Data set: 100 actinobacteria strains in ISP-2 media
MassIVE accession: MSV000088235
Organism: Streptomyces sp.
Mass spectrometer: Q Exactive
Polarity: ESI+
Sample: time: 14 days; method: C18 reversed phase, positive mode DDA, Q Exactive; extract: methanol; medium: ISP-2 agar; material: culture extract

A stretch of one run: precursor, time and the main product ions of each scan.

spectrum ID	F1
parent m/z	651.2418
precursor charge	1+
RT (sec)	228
451.1273  100.00
353.1504  84.33
581.1770  27.98
651.2398  12.59
313.1067  12.57
371.1603  12.45
563.1663  12.30
245.0809  11.99
331.1687  11.88
452.1311  11.54
241.0980  11.33
354.1536  10.40
556.1791  8.99
287.0909  7.79
END

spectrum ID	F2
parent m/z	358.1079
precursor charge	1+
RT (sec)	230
294.1097  100.00
358.1080  50.05
295.1158  16.74
224.0806  10.20
327.1073  2.67
343.0845  1.62
256.0703  1.15
296.1212  1.00
END

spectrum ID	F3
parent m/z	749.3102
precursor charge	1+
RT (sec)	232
396.1804  100.00
313.1069  84.62
229.0858  43.48
378.1696  27.91
397.1840  13.83
414.1913  11.56
334.1799  6.72
314.1102  6.71
325.1063  6.33
226.1224  6.18
271.0963  5.69
352.1904  5.40
379.1732  4.81
386.1213  4.35
END

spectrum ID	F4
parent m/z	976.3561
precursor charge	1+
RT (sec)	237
317.1382  100.00
299.1276  76.90
239.1065  13.15
245.0808  11.40
318.1414  8.90
185.0596  8.73
227.0702  8.73
164.0375  8.22
300.1310  6.03
281.1169  4.50
122.0269  3.71
243.0649  3.65
253.1222  2.80
229.1221  1.80
END

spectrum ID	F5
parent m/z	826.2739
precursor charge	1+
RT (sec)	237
329.1018  100.00
245.0807  44.58
287.0912  30.49
330.1050  10.58
299.1276  8.62
317.1380  5.44
217.0857  4.59
271.0600  3.54
246.0839  2.66
288.0946  2.61
311.0913  2.33
277.0709  1.43
239.1062  1.38
133.0858  1.27
END

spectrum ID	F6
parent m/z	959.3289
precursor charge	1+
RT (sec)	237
299.1276  100.00
317.1382  63.67
239.1067  20.50
185.0595  13.89
245.0806  11.04
227.0702  10.05
300.1309  9.64
281.1168  8.18
253.1221  7.45
164.0376  6.76
243.0649  6.34
318.1414  4.64
333.1327  4.59
122.0270  4.22
END

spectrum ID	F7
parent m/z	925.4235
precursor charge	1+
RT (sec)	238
671.3338  100.00
586.2448  33.86
672.3367  23.41
558.2497  15.43
470.1497  7.29
587.2476  6.92
699.3287  5.03
603.2712  4.59
487.1762  4.43
414.1597  3.92
459.1813  3.22
559.2531  3.09
601.2931  3.00
716.3550  2.49
END

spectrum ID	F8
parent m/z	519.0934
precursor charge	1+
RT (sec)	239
245.0807  100.00
359.0582  86.72
329.1018  41.53
287.0912  28.15
331.0632  14.72
360.0618  12.34
243.1701  11.11
246.0840  7.32
215.0007  5.55
122.0270  5.10
285.0752  4.68
172.9903  4.68
330.1046  4.60
311.0910  3.70
END

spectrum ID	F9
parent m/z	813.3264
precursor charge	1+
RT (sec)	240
299.1276  100.00
317.1382  55.66
316.1541  42.38
239.1065  18.88
281.1170  12.68
333.1330  12.18
185.0596  10.48
227.0701  9.77
245.0807  9.39
253.1220  9.31
300.1309  9.29
298.1435  6.82
164.0375  5.50
318.1416  5.30
END

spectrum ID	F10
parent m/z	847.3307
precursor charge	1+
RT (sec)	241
317.1381  100.00
299.1275  64.55
186.0193  49.61
339.1201  43.04
333.1330  34.01
502.1502  30.57
318.1417  12.42
245.0806  11.99
369.0945  11.55
239.1064  9.44
329.1015  8.04
300.1310  7.81
227.0702  6.67
185.0594  6.13
END

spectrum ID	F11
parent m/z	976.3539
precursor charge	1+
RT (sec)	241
317.1382  100.00
299.1276  57.42
318.1414  10.05
245.0808  9.76
239.1066  7.73
164.0376  7.39
227.0701  6.41
185.0597  5.61
300.1310  3.66
281.1168  3.52
329.1010  2.38
243.0648  2.34
122.0269  2.00
253.1222  1.83
END

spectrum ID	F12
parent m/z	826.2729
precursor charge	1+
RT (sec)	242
329.1018  100.00
299.1276  46.12
245.0807  41.97
317.1382  32.35
287.0912  29.96
330.1051  10.42
239.1065  8.67
300.1310  4.54
185.0596  4.35
227.0701  4.29
311.0911  4.13
281.1170  3.42
318.1416  3.25
164.0375  3.13
END

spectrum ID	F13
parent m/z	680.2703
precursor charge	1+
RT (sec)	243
329.1018  100.00
245.0807  48.80
287.0912  34.50
351.0837  20.91
316.1542  18.21
330.1051  13.56
352.0872  8.06
311.0911  5.43
246.0841  3.85
288.0946  3.73
333.1329  3.69
281.1170  2.92
298.1434  2.83
253.1221  2.28
END

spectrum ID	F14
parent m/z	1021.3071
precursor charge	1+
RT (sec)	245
329.1017  100.00
245.0807  15.83
287.0911  14.64
330.1050  10.95
311.0911  2.44
235.0598  2.40
288.0946  1.77
347.1129  1.46
259.0597  1.40
210.0872  1.17
369.0947  1.17
229.0860  1.10
END

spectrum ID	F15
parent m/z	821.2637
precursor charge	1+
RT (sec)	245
229.0858  100.00
391.1172  50.88
457.1489  21.64
439.1385  16.93
421.1279  16.74
377.1379  13.00
313.1068  11.13
230.0892  10.34
329.1017  9.84
392.1202  7.93
245.0810  7.11
369.0942  6.80
201.0903  6.35
458.1521  5.24
END

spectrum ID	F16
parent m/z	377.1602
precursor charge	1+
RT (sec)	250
359.1487  100.00
269.0807  58.40
299.0912  30.42
341.1022  18.60
341.1378  17.92
300.0945  14.94
360.1521  14.67
229.0858  12.49
314.1384  11.52
342.1052  11.18
281.0806  10.63
201.0544  8.64
313.1069  6.76
317.1017  5.79
END

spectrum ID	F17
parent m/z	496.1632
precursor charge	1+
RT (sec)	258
315.1225  100.00
221.1171  51.95
333.1331  41.38
297.1119  39.31
203.1064  20.79
229.0858  16.32
122.0269  16.04
255.1014  15.94
316.1259  15.37
313.1068  14.22
164.0375  11.92
188.0374  11.19
269.1170  10.91
298.1154  7.04
END

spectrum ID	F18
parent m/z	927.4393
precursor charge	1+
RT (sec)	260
588.2604  100.00
425.1969  76.51
589.2633  21.53
281.1071  20.24
397.2020  14.62
701.3453  11.02
326.1285  10.84
426.2006  9.21
647.2967  5.65
517.1864  3.69
136.0755  3.47
489.1902  3.43
269.1078  3.38
313.1057  3.24
END

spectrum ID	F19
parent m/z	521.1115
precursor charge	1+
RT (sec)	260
289.1069  100.00
172.9902  99.37
215.0008  87.79
331.1174  83.45
361.0739  76.12
333.0790  75.73
196.9902  33.62
243.1016  22.22
229.0860  20.20
271.0964  19.82
313.1069  18.20
140.9640  13.44
130.0499  13.31
290.1103  11.90
END

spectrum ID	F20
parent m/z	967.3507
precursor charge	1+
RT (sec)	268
537.2239  100.00
637.2407  73.14
619.2296  43.46
554.1671  33.18
638.2418  12.23
949.3390  11.82
538.2273  11.54
591.2357  10.28
931.3298  9.03
620.2318  7.30
454.1505  7.19
849.3185  6.25
437.1240  4.95
731.2142  4.68
END

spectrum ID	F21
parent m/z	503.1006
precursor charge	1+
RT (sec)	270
229.0858  100.00
343.0632  90.92
313.1068  51.07
271.0962  32.57
315.0682  14.79
344.0665  12.55
230.0891  9.89
172.9902  7.33
314.1102  6.93
215.0007  6.27
201.0907  4.12
253.0857  3.83
272.0994  3.77
269.0806  3.61
END

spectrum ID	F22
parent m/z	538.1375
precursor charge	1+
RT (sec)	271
343.0633  100.00
313.1068  78.61
229.0858  53.91
271.0963  37.43
344.0665  13.71
314.1101  11.05
172.9902  5.76
230.0892  5.30
215.0007  5.22
272.0996  4.82
315.0684  4.41
201.0905  1.83
253.0858  1.72
358.0873  1.43
END

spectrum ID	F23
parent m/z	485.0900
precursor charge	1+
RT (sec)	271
343.0633  100.00
229.0858  64.84
313.1069  27.54
315.0684  26.27
271.0961  13.05
344.0664  12.74
351.0862  9.25
269.0807  9.12
230.0890  7.19
172.9901  6.75
299.0742  6.06
201.0905  5.32
298.1437  4.91
253.0859  4.40
END

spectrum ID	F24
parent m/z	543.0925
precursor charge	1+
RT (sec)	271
325.1069  100.00
293.0782  27.47
525.0821  26.07
463.0818  20.30
229.0858  17.57
481.0926  15.81
543.0928  13.75
311.0889  10.77
349.0501  10.06
317.0782  9.52
326.1104  9.49
437.0828  9.32
335.0887  9.22
383.0554  7.97
END

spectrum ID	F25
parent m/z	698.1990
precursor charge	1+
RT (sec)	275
448.1387  100.00
449.1451  39.45
430.1282  36.62
464.1162  23.54
315.1225  15.04
482.1265  14.97
355.1151  12.96
569.1574  9.52
404.1486  9.27
431.1322  7.39
412.1173  4.61
465.1187  4.17
450.1508  4.16
507.1585  4.03
END

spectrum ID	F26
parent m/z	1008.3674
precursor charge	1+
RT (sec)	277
331.1175  100.00
289.1068  19.76
313.1068  10.24
203.1065  8.80
332.1209  8.27
329.1019  4.23
243.1012  3.81
315.1225  3.29
330.1049  1.90
295.0961  1.03
314.1103  1.02
END

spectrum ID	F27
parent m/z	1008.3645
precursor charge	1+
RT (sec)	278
331.1174  100.00
289.1068  18.51
313.1068  10.77
203.1064  9.32
332.1207  8.47
243.1013  3.55
329.1021  1.52
290.1103  1.12
330.1046  1.01
END

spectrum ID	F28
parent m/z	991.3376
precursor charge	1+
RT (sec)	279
331.1174  100.00
289.1068  45.87
313.1069  28.98
203.1064  25.32
243.1016  8.67
332.1208  8.53
229.0860  4.29
271.0962  3.59
295.0964  3.03
290.1098  2.97
315.1225  2.92
314.1102  2.56
111.0075  2.29
204.1102  1.52
END

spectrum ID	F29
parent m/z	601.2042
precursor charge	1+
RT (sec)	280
355.1158  100.00
354.1027  65.19
353.0994  44.80
201.1232  36.08
401.2392  31.52
337.1046  20.14
356.1191  11.40
229.0859  11.01
293.1142  8.97
270.0859  6.78
269.0780  6.68
267.0989  6.67
183.1127  6.52
313.1067  5.59
END

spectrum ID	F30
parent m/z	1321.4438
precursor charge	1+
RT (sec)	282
313.1068  100.00
271.0963  10.71
331.1173  10.12
229.0858  8.98
314.1101  5.94
243.0649  3.06
261.0755  2.06
END

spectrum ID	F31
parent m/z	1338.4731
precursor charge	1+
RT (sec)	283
313.1067  100.00
314.1100  18.82
331.1172  11.88
271.0962  7.92
229.0857  7.09
243.0649  2.37
332.1206  2.07
261.0754  1.77
272.0996  1.14
END

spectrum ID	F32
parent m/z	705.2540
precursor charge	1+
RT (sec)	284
285.0756  100.00
313.1068  78.17
357.1330  54.10
243.0651  24.69
273.1120  22.74
229.0858  22.14
353.0994  22.08
271.0963  20.10
267.0650  18.25
201.0544  14.61
375.0816  11.70
315.1228  11.53
286.0791  9.36
314.1099  8.31
END

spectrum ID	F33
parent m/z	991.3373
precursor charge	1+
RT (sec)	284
313.1068  100.00
271.0963  18.21
229.0858  15.21
314.1100  9.29
331.1173  7.07
243.0650  3.91
261.0756  2.81
295.0963  1.50
323.0910  1.48
272.0995  1.40
515.2057  1.11
607.1957  1.07
END

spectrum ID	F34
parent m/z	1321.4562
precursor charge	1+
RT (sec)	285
313.1068  100.00
229.0856  14.27
271.0962  12.41
331.1176  9.50
314.1100  9.49
353.0991  4.56
625.2063  3.28
323.0908  2.96
515.2043  2.75
261.0749  2.70
243.0651  2.52
607.1942  1.89
230.0891  1.82
978.0948  1.53
END

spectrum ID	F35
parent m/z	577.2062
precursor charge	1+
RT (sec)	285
229.0859  100.00
247.0964  25.07
313.1069  23.62
271.0964  10.52
230.0891  8.56
201.0909  6.37
314.1099  2.65
248.0997  1.94
243.0654  1.60
272.0999  1.16
END

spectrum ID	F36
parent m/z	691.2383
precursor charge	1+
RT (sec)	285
343.1176  100.00
313.1070  77.98
229.0859  48.00
271.0964  28.59
283.0964  14.51
344.1208  13.60
315.1227  9.74
314.1102  9.56
325.1070  7.38
255.0652  5.37
243.0652  5.27
311.0914  5.04
230.0892  4.76
267.1015  4.73
END

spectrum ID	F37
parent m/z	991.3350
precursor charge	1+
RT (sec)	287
313.1069  100.00
271.0963  19.69
229.0858  16.24
314.1100  9.22
331.1174  6.49
243.0649  3.82
261.0756  2.20
323.0911  2.03
515.2064  1.94
607.1965  1.68
295.0963  1.64
272.1001  1.36
500.1345  1.22
230.0893  1.16
END

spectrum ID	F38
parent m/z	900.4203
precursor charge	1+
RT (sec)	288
478.1859  100.00
496.1958  30.71
405.2343  23.54
187.1077  19.93
479.1893  16.16
201.1232  15.84
219.1340  15.33
301.1392  14.54
464.1703  14.38
269.1132  11.29
460.1760  10.97
283.1284  10.49
482.1805  9.71
229.0857  9.08
END

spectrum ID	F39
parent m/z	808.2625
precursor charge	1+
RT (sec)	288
315.1225  100.00
297.1119  33.76
316.1259  10.10
229.0858  4.62
298.1153  2.71
313.1070  1.45
271.1323  1.23
201.0905  1.04
END

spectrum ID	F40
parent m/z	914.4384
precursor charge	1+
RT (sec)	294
478.1858  100.00
496.1962  25.76
419.2497  25.34
201.1231  25.12
219.1338  19.90
479.1891  16.55
460.1750  16.06
283.1285  12.72
301.1391  10.54
208.0966  8.00
166.0862  7.50
325.1069  6.72
435.1434  6.72
229.0857  6.31
END

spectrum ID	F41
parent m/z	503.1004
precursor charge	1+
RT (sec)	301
229.0859  100.00
343.0633  90.43
313.1068  52.83
271.0963  28.88
315.0683  13.87
344.0665  12.70
230.0891  8.06
215.0007  7.43
172.9903  7.37
314.1102  5.78
269.0807  4.00
272.0995  3.74
201.0911  3.47
253.0861  3.16
END

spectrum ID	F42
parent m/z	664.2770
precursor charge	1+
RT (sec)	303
283.1327  100.00
311.0912  62.35
646.2646  57.67
628.2540  53.81
265.1222  53.42
269.0807  48.17
353.0990  35.50
223.1116  30.49
229.0859  30.35
211.0751  29.61
328.1175  27.95
602.2757  25.59
301.1433  22.22
313.1069  20.95
END

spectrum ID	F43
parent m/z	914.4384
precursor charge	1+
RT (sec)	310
478.1859  100.00
301.1392  65.09
201.1232  46.95
419.2496  38.92
166.0862  38.43
283.1285  38.31
496.1962  36.38
501.2547  22.80
219.1338  20.40
401.2389  19.78
479.1894  12.77
460.1756  9.48
483.2454  6.81
229.0854  6.71
END

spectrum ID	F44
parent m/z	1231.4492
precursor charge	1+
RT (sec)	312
637.2401  100.00
537.2239  62.70
619.2296  29.39
554.1669  24.55
638.2428  12.63
949.3341  6.55
591.2353  5.62
538.2264  4.72
1139.5442  4.64
620.2292  3.69
849.3187  3.63
883.3294  3.40
637.2939  3.38
967.3418  3.18
END

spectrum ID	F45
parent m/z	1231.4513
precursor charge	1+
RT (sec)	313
637.2398  100.00
537.2236  60.55
619.2300  26.42
554.1668  18.26
638.2419  10.74
949.3356  7.29
538.2260  7.03
967.3497  3.88
591.2346  3.56
931.3235  3.40
749.2178  3.22
901.3384  3.04
454.1492  2.98
783.3066  2.59
END

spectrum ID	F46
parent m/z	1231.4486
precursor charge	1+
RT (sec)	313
637.2401  100.00
537.2239  59.86
619.2301  28.98
554.1675  17.27
949.3345  7.41
638.2421  7.06
538.2265  4.88
454.1517  4.15
620.2296  3.73
967.3366  3.41
591.2343  3.11
636.2470  2.82
1170.4541  2.69
1043.8853  2.60
END

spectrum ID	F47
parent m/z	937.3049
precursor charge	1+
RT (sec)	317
313.1068  100.00
271.0963  24.95
229.0858  21.42
314.1101  9.92
272.0995  1.89
295.0961  1.59
255.0650  1.42
230.0891  1.29
201.0904  1.24
END

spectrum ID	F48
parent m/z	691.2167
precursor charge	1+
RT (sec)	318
313.1068  100.00
229.0858  68.41
271.0963  39.82
361.1068  37.84
277.0858  24.88
319.0965  12.73
314.1102  10.52
357.0711  8.33
230.0892  6.04
335.0888  4.94
295.0954  3.53
362.1105  3.36
255.0650  3.00
201.0905  2.83
END

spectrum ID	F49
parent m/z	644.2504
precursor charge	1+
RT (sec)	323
229.0859  100.00
296.1279  61.77
573.1901  30.27
313.1071  18.71
547.2112  16.69
591.1998  15.67
608.2280  13.43
545.1953  12.19
230.0892  11.71
227.1066  10.83
201.0907  10.67
590.2166  10.09
271.0964  9.47
279.1013  8.87
END

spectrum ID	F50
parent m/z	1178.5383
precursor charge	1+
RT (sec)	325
430.1859  100.00
478.1858  65.23
419.2497  36.52
201.1232  31.84
742.2850  29.71
219.1339  29.30
313.1070  19.80
496.1958  16.43
283.1289  10.10
301.1388  9.58
431.1882  7.87
229.0862  6.85
760.2960  6.37
166.0861  6.10
END

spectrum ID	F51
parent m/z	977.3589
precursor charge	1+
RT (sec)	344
645.2327  100.00
303.1228  38.11
331.1175  36.23
313.1069  33.33
557.1804  28.08
629.2376  25.78
646.2364  22.58
585.2490  21.68
285.1121  21.56
647.2481  18.54
267.1015  16.61
611.2256  11.53
539.1696  10.74
271.0966  10.22
END

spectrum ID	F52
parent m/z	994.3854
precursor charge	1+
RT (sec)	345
645.2329  100.00
629.2383  60.94
647.2487  60.60
303.1225  53.22
331.1176  49.46
313.1071  47.17
557.1806  47.12
285.1121  35.18
267.1016  29.61
585.2485  26.71
646.2382  22.49
539.1699  21.50
611.2272  17.90
243.1013  14.76
END

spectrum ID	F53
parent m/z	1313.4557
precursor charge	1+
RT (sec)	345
637.2405  100.00
537.2240  59.96
619.2303  39.43
554.1677  25.44
638.2439  15.92
949.3380  10.44
965.3329  6.59
620.2330  5.05
538.2267  5.01
637.2936  4.70
454.1512  4.21
537.1854  4.17
731.2123  4.10
437.1240  3.78
END

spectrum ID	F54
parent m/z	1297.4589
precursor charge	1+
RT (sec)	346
637.2404  100.00
537.2241  64.06
619.2295  33.35
554.1661  23.83
638.2416  19.23
949.3384  8.85
538.2258  8.03
591.2336  7.07
555.1699  5.14
472.1618  5.08
229.0858  4.11
749.2196  4.08
931.3246  4.04
967.3485  3.66
END

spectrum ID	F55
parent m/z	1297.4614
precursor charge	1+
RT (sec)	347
637.2403  100.00
537.2242  65.04
619.2302  25.56
554.1670  22.36
638.2441  14.89
949.3400  10.93
538.2280  7.68
620.2318  7.11
967.3453  6.84
591.2354  5.86
749.2244  4.93
849.3234  4.35
454.1504  3.73
647.2288  3.62
END

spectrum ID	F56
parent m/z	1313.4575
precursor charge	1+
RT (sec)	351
637.2407  100.00
537.2238  53.56
554.1668  25.51
619.2298  23.32
965.3341  9.94
638.2444  8.70
949.3405  8.34
865.3153  6.85
749.2258  4.97
849.3221  4.83
437.1259  4.57
967.3462  4.57
867.7054  4.54
739.2562  4.23
END

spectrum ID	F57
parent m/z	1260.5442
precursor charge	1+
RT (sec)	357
494.1807  100.00
478.1859  94.04
419.2498  73.14
219.1339  53.76
201.1231  52.49
512.1911  45.34
496.1965  37.67
301.1395  30.52
806.2796  21.40
313.1071  18.62
283.1287  16.71
166.0861  13.72
824.2908  12.54
329.1015  12.52
END

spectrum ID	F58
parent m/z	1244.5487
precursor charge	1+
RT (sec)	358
496.1963  100.00
478.1861  82.08
201.1232  70.65
419.2496  68.46
219.1339  66.21
313.1069  35.91
808.2932  16.54
276.0868  16.50
283.1291  15.92
301.1394  15.65
408.1436  14.38
497.2001  13.72
229.0856  9.92
479.1888  9.77
END

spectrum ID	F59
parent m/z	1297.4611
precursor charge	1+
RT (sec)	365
637.2402  100.00
537.2241  66.06
619.2296  32.10
949.3397  27.00
554.1679  18.09
638.2438  16.28
849.3223  8.93
620.2310  8.62
931.3281  8.20
950.3403  7.68
538.2267  6.38
905.3442  6.17
749.2255  4.72
637.2938  3.95
END

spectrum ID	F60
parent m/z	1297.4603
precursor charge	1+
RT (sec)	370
637.2401  100.00
537.2238  68.70
619.2296  30.59
554.1666  24.00
949.3386  20.68
638.2445  11.21
931.3293  7.76
967.3469  7.35
849.3252  6.63
538.2278  5.61
591.2361  5.40
749.2252  5.33
620.2329  5.15
905.3451  4.37
END

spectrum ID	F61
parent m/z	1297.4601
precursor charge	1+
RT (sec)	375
637.2402  100.00
537.2243  69.24
619.2298  32.54
554.1662  28.54
949.3386  16.50
638.2438  14.94
931.3273  7.48
849.3254  7.42
967.3434  6.41
620.2310  6.06
454.1506  5.26
867.3312  4.43
731.2092  3.81
831.3093  3.73
END

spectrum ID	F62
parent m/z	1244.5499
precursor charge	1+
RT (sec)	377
496.1964  100.00
201.1233  57.23
419.2498  55.62
219.1339  54.00
478.1860  50.54
313.1069  32.67
301.1393  15.05
808.2948  12.87
229.0860  12.41
283.1290  9.81
497.1982  8.89
166.0861  6.37
479.1887  6.25
271.0961  6.10
END

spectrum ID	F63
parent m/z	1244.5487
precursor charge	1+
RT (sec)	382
478.1859  100.00
496.1963  37.50
419.2498  33.01
201.1232  25.68
219.1339  21.18
313.1068  14.61
790.2849  11.18
283.1286  10.82
479.1893  10.24
301.1392  10.13
229.0859  9.66
808.2955  8.84
460.1750  7.80
166.0863  6.77
END

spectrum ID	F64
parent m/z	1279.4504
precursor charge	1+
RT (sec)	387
637.2401  100.00
619.2297  77.93
537.2239  55.86
931.3290  21.18
554.1663  20.61
949.3410  13.99
638.2442  11.05
591.2345  8.51
620.2336  8.30
454.1511  6.61
749.2209  5.24
538.2284  4.74
905.3430  4.59
637.2935  4.32
END

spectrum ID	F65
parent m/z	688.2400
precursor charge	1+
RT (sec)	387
652.2174  100.00
229.0858  94.14
325.1067  30.13
653.2202  25.59
313.1068  20.13
271.0961  13.66
634.2065  8.58
341.1019  8.08
329.1011  7.42
230.0893  6.96
201.0905  6.20
295.0962  5.72
670.2313  4.64
635.1895  4.25
END

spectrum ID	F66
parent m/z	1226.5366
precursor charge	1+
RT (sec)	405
478.1860  100.00
419.2498  16.77
496.1966  12.76
201.1233  12.42
219.1340  11.51
790.2847  10.88
479.1889  9.89
460.1757  7.83
283.1288  6.99
313.1068  6.82
301.1392  6.58
229.0856  6.25
166.0862  4.45
435.1432  3.29
END

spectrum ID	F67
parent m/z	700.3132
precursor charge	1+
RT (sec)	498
659.2869  100.00
660.2901  25.90
700.3134  18.71
END

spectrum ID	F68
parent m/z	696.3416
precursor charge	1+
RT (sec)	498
581.2427  100.00
525.1797  28.81
637.3051  28.25
582.2458  19.97
638.3085  7.61
526.1832  4.68
393.0863  2.64
469.1175  2.61
337.0234  2.15
END

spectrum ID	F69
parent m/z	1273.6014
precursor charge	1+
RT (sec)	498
581.2424  100.00
637.3050  32.32
525.1797  28.54
582.2458  9.99
638.3093  3.87
393.0850  2.77
469.1182  2.70
526.1834  1.87
337.0227  1.05
END

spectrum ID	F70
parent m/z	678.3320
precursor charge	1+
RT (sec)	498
581.2425  100.00
525.1797  37.65
637.3050  19.73
582.2457  19.21
537.4872  6.25
526.1829  5.82
638.3083  4.35
393.0859  4.25
469.1171  3.95
337.0233  2.53
END

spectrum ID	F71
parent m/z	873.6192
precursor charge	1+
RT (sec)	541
455.3130  100.00
441.2974  88.77
456.3163  14.58
442.3009  10.83
496.3384  4.99
315.1563  3.56
482.3232  2.19
441.3291  1.73
329.1717  1.21
END

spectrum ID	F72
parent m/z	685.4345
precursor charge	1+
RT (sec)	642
685.4352  100.00
123.0415  18.91
137.0573  7.89
237.1098  7.29
195.0994  5.70
267.1207  5.60
253.1049  5.36
209.0785  4.94
255.1207  4.82
181.0840  4.06
223.0943  3.88
251.1252  3.58
438.7538  3.48
166.1319  3.47
END
